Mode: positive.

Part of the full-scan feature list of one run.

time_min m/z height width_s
14.82 102.510 4.1e0 6
14.83 648.620 1.5e1 6
14.83 617.583 1.0e1 4
14.83 686.547 6.1e0 5
14.84 313.282 4.5e1 6
14.84 186.985 3.8e1 3
14.84 505.259 2.8e1 6
14.84 115.972 2.6e1 6
14.84 496.489 1.4e1 4
14.84 478.437 1.3e1 8
14.84 113.970 1.1e1 11
14.84 682.632 7.5e0 4
14.85 283.285 3.1e1 6
14.85 524.518 1.8e1 5
14.85 146.985 1.3e1 3
14.85 596.611 1.2e1 5
14.85 282.912 6.1e0 4
14.86 578.581 1.8e1 5
14.86 101.013 9.1e0 4
14.86 154.965 6.1e0 5
14.86 708.696 5.1e0 5
14.87 223.991 3.6e1 5
14.87 566.576 1.9e1 5
14.87 286.909 1.7e1 6
14.87 314.275 1.1e1 6
14.87 241.896 2.3e1 7
14.87 546.515 2.1e1 8
14.87 141.956 1.9e1 4
14.87 506.257 8.1e0 3
14.87 659.626 5.1e0 3
14.88 548.520 2.4e1 7
14.88 618.597 2.0e1 10
14.88 620.623 1.7e1 8
14.88 688.684 1.5e1 4
14.89 284.917 4.2e1 12
14.89 115.968 3.1e1 6
14.89 538.533 1.8e1 4
14.89 676.681 1.1e1 6
14.89 692.651 1.0e1 4
14.89 113.966 9.8e0 4
14.89 224.991 8.1e0 6
14.90 505.266 3.0e1 4
14.90 507.262 1.9e1 4
14.90 138.977 1.7e1 3
14.90 125.977 8.1e0 4
14.90 715.196 8.1e0 8
14.90 656.607 7.7e0 5
14.91 576.558 1.9e1 7
14.92 223.997 3.8e1 4
14.92 637.310 1.5e1 8
14.93 144.988 3.1e1 4
14.93 538.540 2.2e1 5
14.93 518.478 1.3e1 7
14.93 485.288 1.2e1 5
14.93 927.238 1.0e1 5
14.93 102.508 7.1e0 4
14.93 453.443 5.1e0 4
14.93 560.516 2.3e1 4
14.93 698.649 6.1e0 4
14.94 552.563 2.2e1 4
14.94 496.488 2.1e1 4
14.95 447.251 3.2e1 4
14.96 536.520 2.4e1 7
14.96 506.474 2.0e1 6
14.96 453.798 2.0e1 3
14.97 622.627 1.6e1 11
14.97 518.462 1.4e1 4
14.97 684.633 8.1e0 4
14.98 245.886 4.7e1 9
14.98 541.199 1.9e1 5
14.98 575.542 1.3e1 5
14.98 577.560 1.1e1 4
14.98 659.613 9.7e0 5
14.98 469.453 7.1e0 4
14.98 110.023 2.1e1 14
14.98 596.602 1.9e1 7
14.98 156.995 1.7e1 9
14.98 662.655 1.5e1 3
14.98 664.663 1.1e1 6
14.98 185.997 1.1e1 4
14.99 606.599 2.4e1 4
14.99 539.201 1.7e1 5
14.99 551.534 1.5e1 7
14.99 589.585 8.1e0 5
15.00 241.892 2.3e1 16
15.00 117.966 1.8e1 3
15.00 100.963 1.5e1 6
15.00 660.642 1.4e1 5
15.00 537.524 1.1e1 6
15.00 680.712 9.1e0 3
15.00 645.643 8.1e0 4
15.01 286.912 2.9e1 10
15.01 560.525 2.0e1 3
15.01 497.490 1.2e1 4
15.01 700.673 1.1e1 4
15.01 563.535 1.1e1 3
15.01 580.207 8.1e0 4
15.02 524.522 2.7e1 6
15.02 608.616 2.3e1 6
15.02 541.567 1.2e1 5
15.02 502.448 6.1e0 4
15.03 539.526 1.5e1 7
15.03 470.489 1.5e1 4
15.03 739.451 6.1e0 3
15.04 594.609 2.2e1 7
15.04 492.464 1.4e1 5
15.04 147.952 9.1e0 8
15.04 336.337 9.0e0 5
15.04 142.994 3.7e1 15
15.04 453.796 2.0e1 3
15.04 558.514 1.9e1 7
15.04 101.966 1.2e1 5
15.05 520.481 3.0e1 4
15.05 579.600 1.2e1 5
15.05 172.995 6.1e0 4
15.06 458.764 7.1e0 5
15.06 611.649 6.1e0 4
15.07 534.508 2.7e1 10
15.07 295.893 8.1e0 4
15.08 576.562 2.5e1 4
15.08 572.530 1.4e1 6
15.08 672.629 1.3e1 3
15.08 584.519 1.2e1 4
15.09 507.270 2.9e1 4
15.09 526.536 2.8e1 3
15.09 167.992 1.9e1 7
15.09 658.625 1.6e1 5
15.09 493.455 9.1e0 4
15.09 295.902 8.5e0 8
15.09 556.474 7.1e0 5
15.09 539.539 1.6e1 5
15.09 215.890 1.3e1 3
15.09 927.241 1.2e1 3
15.09 449.274 1.0e1 5
15.09 112.123 9.3e0 3
15.10 522.506 3.1e1 7
15.10 512.526 2.4e1 6
15.10 244.887 1.8e1 8
15.10 616.599 1.8e1 5
15.10 635.606 1.0e1 6
15.11 313.280 3.5e1 8
15.11 574.537 1.9e1 10
15.11 546.504 1.4e1 3
15.11 556.593 8.5e0 8
15.11 105.959 7.1e0 10
15.12 144.985 4.5e1 6
15.12 496.492 3.0e1 4
15.12 506.480 1.7e1 4
15.13 145.958 4.6e1 19
15.13 482.479 2.3e1 5
15.13 101.971 1.7e1 5
15.13 313.906 1.6e1 5
15.13 621.617 1.5e1 6
15.13 577.539 1.4e1 4
15.14 468.460 1.6e1 5
15.14 549.528 1.6e1 4
15.14 465.268 1.4e1 4
15.15 606.597 2.8e1 5
15.15 560.515 2.6e1 4
15.15 110.022 2.2e1 17
15.15 117.963 2.1e1 8
15.15 542.472 1.0e1 4
15.15 112.114 1.0e1 3
15.15 566.564 3.0e1 3
15.15 576.546 2.6e1 5
15.15 506.470 2.0e1 4
15.15 659.642 1.0e1 5
15.15 111.693 1.0e1 2
15.16 494.474 2.5e1 7
15.16 244.892 2.0e1 11
15.16 600.566 1.2e1 4
15.16 528.565 8.8e0 5
15.16 111.124 6.1e0 3
15.17 103.961 1.5e1 9
15.17 645.595 1.2e1 6
15.17 696.635 8.6e0 4
15.18 507.268 3.0e1 4
15.18 525.527 2.1e1 4
15.18 551.530 1.9e1 7
15.18 591.580 1.7e1 8
15.18 483.474 1.1e1 4
15.18 584.611 9.7e0 7
15.19 604.583 2.6e1 5
15.19 453.788 2.6e1 6
15.19 678.692 2.0e1 8
15.19 523.507 1.8e1 4
15.19 572.526 1.5e1 4
15.19 603.562 1.0e1 5
15.19 247.876 7.1e0 4
15.20 648.651 2.5e1 5
15.20 646.622 2.2e1 7
15.20 112.970 1.9e1 5
15.20 567.582 1.5e1 4
15.20 703.690 9.0e0 5
15.20 138.983 3.4e1 11
15.20 508.491 3.4e1 6
15.20 644.609 1.6e1 5
15.20 635.646 1.5e1 5
15.20 102.510 1.1e1 10
15.20 147.954 9.1e0 9
15.21 634.627 2.4e1 6
15.21 546.505 2.2e1 4
15.21 532.500 2.1e1 5
15.21 541.570 1.6e1 3
15.21 609.598 1.6e1 5
15.21 124.968 1.5e1 5
15.21 101.965 1.2e1 4
15.21 314.916 9.1e0 5
15.21 228.204 7.1e0 3
15.22 636.639 2.6e1 7
15.22 113.966 1.6e1 5
15.22 492.467 1.5e1 4
15.22 136.022 1.3e1 3
15.22 215.892 1.0e1 5
15.23 165.997 4.2e1 7
15.23 566.570 3.5e1 7
15.23 101.012 3.3e1 38
15.23 520.493 2.5e1 6
15.23 662.665 2.4e1 4
15.23 156.997 2.0e1 11
15.23 611.630 1.5e1 6
15.23 549.564 1.3e1 3
15.23 158.987 9.1e0 3
15.23 539.202 6.1e0 5
15.24 245.889 4.7e1 4
15.24 548.524 3.3e1 13
15.24 560.518 2.5e1 2
15.24 256.921 2.2e1 14
15.24 570.582 1.3e1 4
15.24 124.093 8.1e0 6
15.25 594.600 3.2e1 4
15.25 138.981 2.9e1 22
15.25 574.532 2.7e1 11
15.25 114.019 2.4e1 9
15.25 604.603 2.1e1 5
15.25 593.605 2.0e1 7
15.25 511.519 1.8e1 3
15.25 354.946 1.0e1 4
15.26 600.553 2.1e1 7
15.26 658.633 2.1e1 4
15.26 183.965 1.2e1 9
15.26 413.273 1.0e1 4
15.26 508.269 7.1e0 5
15.26 562.540 4.1e1 16
15.26 580.576 2.9e1 4
15.26 507.279 2.6e1 9
15.26 633.625 1.9e1 5
15.26 684.649 1.4e1 3
15.27 165.994 4.4e1 28
15.27 494.813 1.9e1 13
15.27 137.970 1.7e1 13
15.27 595.587 1.5e1 8
15.27 113.514 8.9e0 3
15.28 606.605 4.3e1 6
15.28 578.561 4.1e1 8
15.28 512.527 2.5e1 9
15.28 286.916 2.5e1 7
15.28 313.911 2.2e1 7
15.28 666.683 2.1e1 3
15.28 102.129 2.0e1 10
15.28 547.510 1.8e1 5
15.28 637.652 1.7e1 9
15.28 716.212 1.5e1 4
15.28 519.462 1.2e1 4
15.29 484.483 2.0e1 6
15.30 186.988 4.1e1 4
15.30 101.511 3.7e1 38
15.30 534.506 3.0e1 11
15.30 494.471 2.4e1 4
15.30 597.632 1.2e1 3
15.30 105.954 1.1e1 3
15.31 142.994 3.6e1 11
15.31 101.970 1.6e1 8
15.31 645.606 1.5e1 6
15.31 246.894 1.0e1 3
15.31 170.105 6.1e0 4
15.31 734.736 6.1e0 6
15.31 487.374 6.1e0 5
15.31 648.644 2.7e1 3
15.31 616.594 2.3e1 5
15.31 658.620 2.1e1 5
15.31 103.961 2.1e1 12
15.31 513.530 1.2e1 6
15.32 245.886 4.2e1 4
15.32 536.521 3.8e1 8
15.32 586.530 1.9e1 4
15.32 628.600 1.8e1 4
15.32 167.989 1.6e1 4
15.32 671.611 1.5e1 6
15.32 112.968 9.2e0 7
15.32 136.033 7.2e0 3
15.33 338.351 3.2e1 8
15.33 624.645 2.8e1 6
15.33 498.510 2.3e1 5
15.33 927.225 1.8e1 6
15.33 633.617 1.3e1 4
15.33 615.559 9.0e0 5
15.33 710.677 7.1e0 4
15.34 524.527 4.5e1 7
15.34 522.510 3.8e1 6
15.34 592.583 3.3e1 11
15.34 146.988 2.7e1 7
15.34 582.594 2.4e1 4
15.34 553.545 2.1e1 5
15.34 102.507 1.4e1 5
15.34 247.877 9.1e0 9
15.35 284.919 4.4e1 9
15.35 508.493 2.4e1 3
15.35 537.526 1.9e1 4
15.35 581.558 1.6e1 4
15.35 656.610 1.1e1 5
15.36 223.993 4.5e1 17
15.36 566.571 3.5e1 5
15.36 663.647 1.7e1 4
15.36 207.022 7.7e0 4
15.37 145.959 4.2e1 16
15.37 580.577 3.5e1 4
15.37 453.795 2.8e1 7
15.37 182.194 1.7e1 13
15.37 478.444 1.0e1 6
15.37 746.573 6.1e0 4
15.37 608.612 3.7e1 11
15.37 636.641 3.4e1 5
15.37 618.594 2.9e1 9
15.37 688.666 1.8e1 5
15.37 105.959 1.4e1 9
15.37 225.002 1.4e1 5
15.37 492.460 1.2e1 5
15.37 643.588 1.0e1 7
15.38 676.672 2.3e1 4
15.38 100.959 1.9e1 13
15.38 617.583 1.8e1 6
15.38 654.620 1.7e1 8
15.38 702.687 1.6e1 7
15.38 109.524 7.1e0 6
15.39 526.536 4.1e1 12
15.39 245.881 4.1e1 7
15.39 604.583 3.5e1 7
15.39 548.520 3.3e1 8
15.39 632.613 2.9e1 3
15.39 338.342 2.8e1 15
15.39 600.545 2.1e1 6
15.39 556.580 1.5e1 6
15.39 102.511 1.3e1 5
15.39 124.963 1.1e1 4
15.39 111.969 8.1e0 4
15.39 485.302 7.1e0 6
15.39 149.023 6.1e0 5
15.40 606.597 4.3e1 5
15.40 609.616 2.9e1 3
15.40 558.511 1.9e1 9
15.40 694.711 1.3e1 5
15.40 113.973 1.2e1 3
15.41 674.658 2.7e1 7
15.42 927.239 1.8e1 5
15.42 100.963 1.8e1 3
15.42 136.024 1.1e1 5
15.43 576.558 4.1e1 13
15.43 466.433 1.2e1 4
15.43 716.211 1.2e1 6
15.43 178.995 6.1e0 5
15.43 742.711 6.1e0 4
15.44 660.646 2.8e1 12
15.44 539.537 2.6e1 10
15.44 723.631 1.2e1 3
15.45 574.531 4.1e1 7
15.45 604.570 3.6e1 3
15.45 508.495 3.3e1 2
15.45 616.573 2.5e1 4
15.45 649.630 1.7e1 5
15.45 704.693 1.5e1 3
15.46 594.600 4.6e1 6
15.46 554.575 4.4e1 10
15.46 522.501 3.7e1 10
15.46 588.564 3.0e1 3
15.46 553.548 2.4e1 8
15.46 675.665 1.7e1 5
15.46 545.493 1.2e1 5
15.46 154.971 9.1e0 5
15.47 524.518 4.6e1 8
15.47 510.504 3.9e1 7
15.47 568.580 3.4e1 8
15.47 567.568 2.9e1 7
15.47 142.990 2.3e1 5
15.47 581.592 1.7e1 5
15.47 714.690 1.6e1 5
15.47 140.963 1.6e1 6
15.47 561.527 1.5e1 5
15.47 716.700 1.1e1 5
15.47 641.584 1.0e1 4
15.47 490.436 1.0e1 5
15.47 157.087 7.1e0 4
15.47 575.426 7.1e0 5
15.47 620.607 3.7e1 4
15.47 496.484 3.1e1 17
15.47 165.997 2.9e1 5
15.48 634.625 3.7e1 24
15.48 630.594 3.2e1 7
15.48 508.484 2.8e1 7
15.48 544.493 1.6e1 5
